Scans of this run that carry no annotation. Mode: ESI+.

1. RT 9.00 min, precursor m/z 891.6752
158.9657,7  164.9282,6  226.9464,14  323.2902,7  352.9101,6  423.3632,7  427.3129,6  434.3452,6
445.3527,11  445.3935,5  446.3927,7  447.3425,9  447.3787,16  448.3951,9  449.3534,18  450.2823,5
455.3203,9  456.3122,10  463.3191,8  469.2365,10  469.3276,34  470.3297,14  473.3142,7  483.3447,6
497.3430,5  688.2607,7  764.6196,5  817.3250,5  858.5940,5  887.6324,8  889.6814,6  891.6677,100

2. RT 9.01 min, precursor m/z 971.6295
158.9669,7  174.9545,4  200.9488,9  216.9199,6  226.9508,22  313.1670,4  313.1919,8  336.8919,4
362.9144,8  399.3169,5  430.9140,11  457.2858,9  457.3330,26  458.3333,8  463.3488,4  469.3163,8
475.3375,30  476.3386,16  537.2927,11  555.2851,4  576.5041,4  684.2505,5  697.2711,5  873.6663,18
874.6602,8  875.6686,4  889.6559,5  890.6627,8  891.4980,5  891.6749,100  892.5547,7  892.6781,72
893.6747,19  894.6638,6  967.3801,4  971.6378,12

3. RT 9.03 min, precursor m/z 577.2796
105.0072,5  134.9668,5  134.9986,6  142.9403,35  164.9201,6  167.0285,4  172.0189,4  195.0362,4
211.0564,6  323.2036,6  457.3193,5  518.2302,5  520.5844,4  534.3737,4  574.4531,4  575.1428,5
575.2629,15  575.3272,5  575.3708,10  575.4602,10  577.2773,100

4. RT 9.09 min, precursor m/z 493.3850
184.8837,2  218.9206,3  223.1243,4  269.1343,33  270.1379,4  381.2600,84  382.2636,24  383.2594,2
493.3842,100

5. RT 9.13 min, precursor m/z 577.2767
138.1234,4  142.9408,55  143.1055,4  164.9213,23  250.1615,4  309.1073,4  325.2301,4  353.3090,4
431.3498,6  432.3282,4  457.3410,6  574.4991,4  575.1957,4  575.2692,17  575.3986,6  575.4686,17
577.2752,100

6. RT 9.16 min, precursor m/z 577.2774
142.9386,35  160.9453,7  164.9179,7  172.0236,4  270.2421,5  319.2365,5  321.2389,5  574.4675,7
575.1634,6  575.2125,10  575.2577,27  575.3438,4  575.4316,21  575.4709,19  577.2735,100

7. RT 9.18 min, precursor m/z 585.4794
119.0823,4  201.0819,3  206.0398,4  243.1693,4  314.1643,4  340.3511,4  485.3565,4  503.3429,4
504.2646,3  505.3595,7  511.4042,6  547.3771,5  583.3186,4  583.4260,13  583.4653,19  585.4805,100

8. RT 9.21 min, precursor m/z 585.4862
262.1790,4  333.2439,4  341.2049,6  367.2708,4  449.3796,4  511.3876,5  583.3934,7  583.4635,39
585.4822,100

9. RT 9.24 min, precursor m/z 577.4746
142.9381,18  144.9398,3  164.9135,5  211.0673,3  222.1242,3  287.2147,3  313.1745,3  433.3672,22
434.3597,8  511.2951,4  536.4619,3  574.4802,3  575.2482,9  575.4581,7  575.5357,5  577.4777,100

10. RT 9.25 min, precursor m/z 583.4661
219.1340,3  269.2442,3  291.1942,3  312.1704,3  313.1736,6  313.2001,5  314.1862,3  321.9740,3
327.2361,6  341.2077,4  343.2540,3  447.2907,3  485.3286,3  485.3578,6  513.4075,3  517.2565,3
524.3680,3  580.4714,3  580.5308,3  581.3845,10  581.4547,10  583.4702,100

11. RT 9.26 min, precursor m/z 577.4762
142.9392,20  164.9124,3  182.0952,3  192.9235,2  270.2582,2  333.2918,2  384.7388,2  433.2914,3
433.3612,18  434.2442,2  434.3126,3  434.3653,7  575.1891,2  575.2236,2  575.2610,4  575.4598,7
575.5081,4  577.4795,100

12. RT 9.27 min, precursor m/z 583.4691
175.0075,4  189.1736,4  327.2144,4  341.2175,4  463.7058,4  485.3619,5  487.3475,4  558.0067,5
580.4462,5  581.4267,9  583.4646,100

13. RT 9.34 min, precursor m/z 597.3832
158.9704,5  190.9222,2  191.0359,3  200.9522,13  201.9563,3  226.9500,7  278.1667,3  312.3391,4
340.3537,2  379.8307,2  525.2794,3  525.3494,10  525.4260,100  526.4326,27  527.4202,4  555.4984,2
561.3448,4  561.4011,8  562.3570,3  562.4043,3  563.3984,3  595.4071,3  597.3903,12

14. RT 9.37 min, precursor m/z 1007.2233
155.1520,6  200.9301,9  216.9237,6  226.9329,10  226.9555,21  310.9180,8  315.2297,6  320.8780,8
329.2546,6  336.9304,10  362.9297,12  394.8803,7  430.9216,6  437.1961,9  460.3517,6  463.3456,6
485.4228,6  569.3318,10  569.3774,11  590.1292,6  680.8359,6  941.6927,6  1003.2406,6  1004.9850,12
1005.0934,16  1005.2315,88  1005.5923,12  1005.6528,8  1007.2249,100

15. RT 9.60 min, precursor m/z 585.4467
132.9850,3  184.8934,3  200.9541,5  206.0835,3  216.9160,3  226.9540,4  243.9438,6  244.9707,4
332.3021,3  333.1687,3  451.2769,3  485.3541,3  511.3781,5  519.2275,4  529.3902,13  530.3907,6
531.3669,3  583.3973,4  583.4364,7  583.4966,7  585.4500,100

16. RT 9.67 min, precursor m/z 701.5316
158.9651,27  175.9637,4  187.1296,4  226.9001,7  226.9521,100  227.9500,6  281.7869,3  294.9365,4
295.9543,3  304.9874,3  362.9285,7  563.2853,5  563.4642,8  575.1983,5  577.2884,7  633.4841,4
645.3834,5  699.5014,5  701.5344,43

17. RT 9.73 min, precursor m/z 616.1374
158.9603,8  169.0495,12  197.1344,8  200.9556,9  216.9183,18  226.9569,20  241.0932,8  269.0029,13
269.9918,9  283.0203,9  284.9150,7  284.9642,10  285.0099,18  286.9895,13  301.0575,18  302.0597,10
355.0648,9  357.0591,21  358.0623,15  359.0576,11  539.4578,8  613.4728,21  613.5220,12  613.5729,15
614.4196,12  614.4830,12  614.5095,14  616.1413,100

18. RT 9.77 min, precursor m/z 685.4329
683.5212,1  685.4329,100

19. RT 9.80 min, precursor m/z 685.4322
685.4327,100

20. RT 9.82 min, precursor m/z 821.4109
158.0887,2  158.1511,3  158.9497,3  163.1040,2  200.9491,3  216.9197,5  226.9530,10  265.2664,2
282.2753,3  294.9243,3  314.2719,2  380.9729,2  543.2531,2  561.3087,2  639.6029,3  685.2579,4
685.3226,5  685.4326,100  685.6445,2  686.2368,4  686.4374,41  687.4465,12  688.4493,4  726.4749,2
727.4504,2  817.3437,2

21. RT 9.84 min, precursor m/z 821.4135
158.9626,15  159.0977,5  163.0947,5  184.9689,5  216.9136,5  218.9174,8  222.1368,4  226.9444,11
462.8655,5  478.9717,4  539.4231,4  543.2700,6  561.2854,6  586.8179,4  588.5746,4  617.5251,4
654.5382,5  657.6070,8  669.7975,5  685.3047,8  685.4338,100  686.3644,12  686.4415,39  687.4461,9
703.4839,5  817.4892,4  817.5645,6  819.6072,7

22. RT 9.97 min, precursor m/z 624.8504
125.9966,4  158.9642,16  194.0945,4  200.9338,4  200.9531,5  216.9243,24  216.9747,3  218.9215,8
226.9527,40  270.9587,4  311.2976,4  312.2998,3  329.9575,4  340.3682,6  344.2852,4  351.9650,3
393.9711,7  413.9798,6  415.9250,4  458.9865,3  477.9778,9  478.9876,5  520.0004,3  540.0082,17
557.9715,4  558.0327,4  559.2723,3  621.9126,12  621.9478,10  622.0319,100  622.8966,4  622.9805,14
623.0369,28

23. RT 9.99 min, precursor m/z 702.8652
134.9734,2  158.9648,30  184.0725,2  200.9533,3  226.8994,4  226.9511,100  227.9496,4  228.9188,2
228.9574,2  231.0604,2  243.9448,2  294.9198,6  302.2175,2  310.9295,2  362.9250,10  409.2536,3
429.3310,2  430.9136,2  577.2856,4  577.4771,3

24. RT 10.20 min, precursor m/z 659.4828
113.0766,5  140.0612,7  142.9334,7  200.9582,7  216.8946,7  216.9200,23  218.9216,11  226.9550,18
299.1943,5  301.2116,8  377.2684,6  456.3788,6  589.2275,5  590.4362,6  590.5298,6  591.2745,6
591.3116,7  591.4919,100  592.2603,7  592.4882,28  593.2752,18  593.4434,5  593.5066,15  657.5084,6

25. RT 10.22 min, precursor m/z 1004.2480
158.9600,17  200.9379,9  222.9676,5  226.9505,79  294.9497,7  301.0485,5  336.9071,6  357.0663,8
360.0159,6  361.0227,7  362.9191,13  394.8584,5  404.9343,7  424.9787,5  430.8785,8  430.9183,10
435.0764,7  437.1888,8  504.0935,6  527.9493,5  528.8716,7  577.2843,8  591.3129,6  624.7705,5
668.8318,6  732.4643,6  867.6446,7  942.9528,5  1001.7542,6  1004.2477,100

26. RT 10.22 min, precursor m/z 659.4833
130.9671,5  158.9594,12  200.9541,20  216.9261,6  226.9494,18  279.1597,6  301.2233,5  320.8669,9
343.0382,6  439.2159,6  519.2328,6  591.2758,7  591.4907,100  592.4052,10  592.4482,16  592.4901,28
593.2767,16  593.5069,7  657.5222,5

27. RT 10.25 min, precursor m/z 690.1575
142.9058,3  142.9356,3  149.0444,4  158.9656,15  167.0559,3  200.9533,5  216.9214,16  225.0513,3
226.0551,4  226.9524,36  227.0459,3  239.0950,11  239.2416,3  240.0899,5  241.0897,7  268.9954,3
270.9841,4  281.0034,5  299.0578,4  301.0727,3  319.2260,3  341.0093,4  344.0062,3  352.8907,4
353.8968,3  358.0680,3  359.0574,4  360.0330,13  361.0285,9  362.0216,5  431.0949,4  432.0751,5
614.8293,3  686.4356,13  687.4330,10  690.1587,100

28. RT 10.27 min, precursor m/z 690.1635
158.9613,20  164.9250,7  167.0683,10  169.0554,11  200.9533,18  207.0301,5  216.9241,44  226.9494,55
228.0320,6  241.0991,6  284.9033,6  294.9378,9  300.0570,8  301.0566,8  339.1358,7  345.0131,9
352.8975,11  354.9720,5  358.0597,7  359.0405,6  360.0280,6  361.0158,14  362.0215,16  363.0239,5
420.9744,6  430.0582,6  432.0940,9  618.5059,6  621.2930,6  621.4675,6  686.4353,22  687.4178,11
687.4506,12  687.5937,5  688.5704,8  690.1586,100

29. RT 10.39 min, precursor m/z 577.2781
95.0710,6  129.9989,7  135.0067,9  142.9389,45  147.0771,6  226.9525,9  574.4962,7  575.1870,8
575.2591,37  575.2990,13  575.4304,6  575.4943,6  577.2750,100

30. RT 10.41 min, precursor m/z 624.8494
158.9675,9  200.9573,12  201.9322,3  202.9933,3  216.9242,29  218.9194,9  226.9531,16  261.9203,3
264.2478,3  311.3127,6  340.3593,4  351.9549,3  352.8996,3  393.9649,5  415.9550,3  415.9830,3
420.8860,5  476.0017,4  477.9826,11  539.9896,16  541.0117,5  621.8764,3  622.0284,100  623.0355,30

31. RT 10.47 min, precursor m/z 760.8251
97.0793,7  158.9631,18  200.9516,17  216.9258,44  218.9123,10  226.9507,100  227.0860,6  264.2064,6
270.8678,6  270.9820,7  281.8898,6  284.9919,8  285.9221,7  322.2302,6  336.9261,9  352.9112,6
362.9261,6  370.8526,5  405.9105,6  420.8777,10  421.9016,7  422.8852,7  530.8617,5  556.8878,5
561.2775,13  629.2584,7  690.5198,6  758.5891,6

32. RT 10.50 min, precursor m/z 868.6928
139.1420,5  158.9693,12  174.9587,4  200.9500,11  209.0743,4  216.9142,6  219.9207,5  226.9196,9
226.9514,100  294.9317,5  320.9731,6  326.0403,5  336.9249,10  362.9285,18  392.8915,5  430.8946,5
530.8823,9  589.4122,5  593.2853,4  594.2853,6  801.5109,6  865.6679,8  866.6641,5  868.6906,35

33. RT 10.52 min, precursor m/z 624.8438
135.0032,4  158.9659,19  183.9563,4  200.9525,10  216.9194,19  226.9514,46  243.9465,6  250.2434,5
264.2603,6  269.9394,4  284.9190,5  289.9383,6  311.2950,4  329.9666,6  351.9452,4  393.9740,5
395.9731,6  413.9523,5  415.9669,8  420.0595,4  435.9772,4  455.9849,8  475.9324,4  475.9867,12
477.9838,8  520.0233,4  539.8771,4  540.0067,21  558.0093,10  559.0208,4  585.5597,4  621.3036,5
622.0154,100  622.1165,5  622.9986,17  623.0392,21

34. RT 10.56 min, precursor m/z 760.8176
158.9674,39  162.0512,6  175.0080,6  200.9529,12  216.9221,60  218.9205,10  226.9504,100  227.0436,6
270.9661,7  294.8620,6  332.9169,5  333.2573,7  336.9076,8  352.8884,19  362.9252,11  406.9690,6
420.8752,8  472.9012,6  505.3543,6  554.8954,6  559.2479,7  561.2902,6  572.4723,8  630.1615,6
693.5141,5

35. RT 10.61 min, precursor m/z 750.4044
135.0034,6  158.9634,4  175.0313,3  200.9543,3  216.9256,4  226.9142,3  226.9501,23  227.9532,3
270.9693,6  271.9843,4  343.2244,4  352.8957,2  362.9145,3  396.8831,3  430.9143,3  521.8856,3
606.3378,3  631.4288,3  653.3212,4  685.4504,3  693.3389,6  709.1932,5  709.3832,100  710.0961,3
710.2639,4  710.3790,47  711.2838,5  711.3846,45  712.3929,28  713.2895,3  713.3965,4  747.5548,2

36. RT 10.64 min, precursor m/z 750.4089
135.0006,10  158.9707,11  164.9100,4  216.9175,8  226.9204,4  226.9479,24  241.0527,3  244.9896,6
270.9747,13  272.9845,4  276.9418,3  301.2141,6  311.9177,4  324.8534,4  379.9055,4  413.2696,5
488.8557,4  577.2421,4  617.3967,5  695.3367,4  709.1915,5  709.3794,100  709.9547,4  710.3757,38
711.2607,7  711.3835,52  712.3740,26  713.3597,4  750.4150,11

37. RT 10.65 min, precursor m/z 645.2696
142.9427,17  158.9684,9  201.1590,6  226.9383,8  264.2612,11  329.2578,7  476.9480,5  575.1431,6
575.2700,22  576.2682,10  577.1541,7  577.2006,18  577.2755,100  578.2271,21  578.2795,28  579.2796,6
580.2704,7  642.4845,8  642.5354,15  642.5852,24  643.5746,22

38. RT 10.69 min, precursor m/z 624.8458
135.0006,4  158.9638,17  182.9710,3  192.9636,3  200.9560,7  204.9768,4  216.8766,3  216.9218,28
218.0730,4  218.9210,5  226.9507,30  236.1975,3  270.9760,4  285.9514,4  286.9698,3  289.9484,4
290.9299,3  309.2740,5  311.2896,7  331.9328,3  340.3270,4  341.3625,3  393.9519,6  413.9763,5
415.9737,4  457.9851,6  475.9818,4  477.9857,7  511.3691,4  540.0093,18  558.0224,5  559.5121,5
621.9050,12  622.0240,100  622.9699,6  623.0272,32

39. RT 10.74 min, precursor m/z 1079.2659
158.9622,12  200.9502,14  216.9208,5  223.0735,5  226.9528,57  268.9450,7  270.9676,12  294.9236,6
308.9570,6  336.9315,5  355.0096,5  362.8437,4  362.9013,6  362.9350,12  402.9233,4  420.8736,6
430.8963,9  437.1992,5  463.9002,5  464.9004,6  472.8887,15  498.9074,6  566.8615,5  587.5099,4
609.4972,4  624.8665,4  668.9019,4  713.2580,4  876.6072,4  1077.1453,12  1077.2795,94  1077.4493,6
1079.2628,100

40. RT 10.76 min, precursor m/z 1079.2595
158.9542,3  200.9497,3  226.9509,17  270.9687,4  294.9329,2  355.0597,2  359.0190,2  362.8951,2
362.9244,3  374.1050,2  430.9110,4  469.9143,2  498.8998,4  770.8490,2  852.6528,2  1007.6140,2
1076.9175,3  1077.0918,9  1077.2665,100  1079.2675,83

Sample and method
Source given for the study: animalia
Instrument: maXis
Preparation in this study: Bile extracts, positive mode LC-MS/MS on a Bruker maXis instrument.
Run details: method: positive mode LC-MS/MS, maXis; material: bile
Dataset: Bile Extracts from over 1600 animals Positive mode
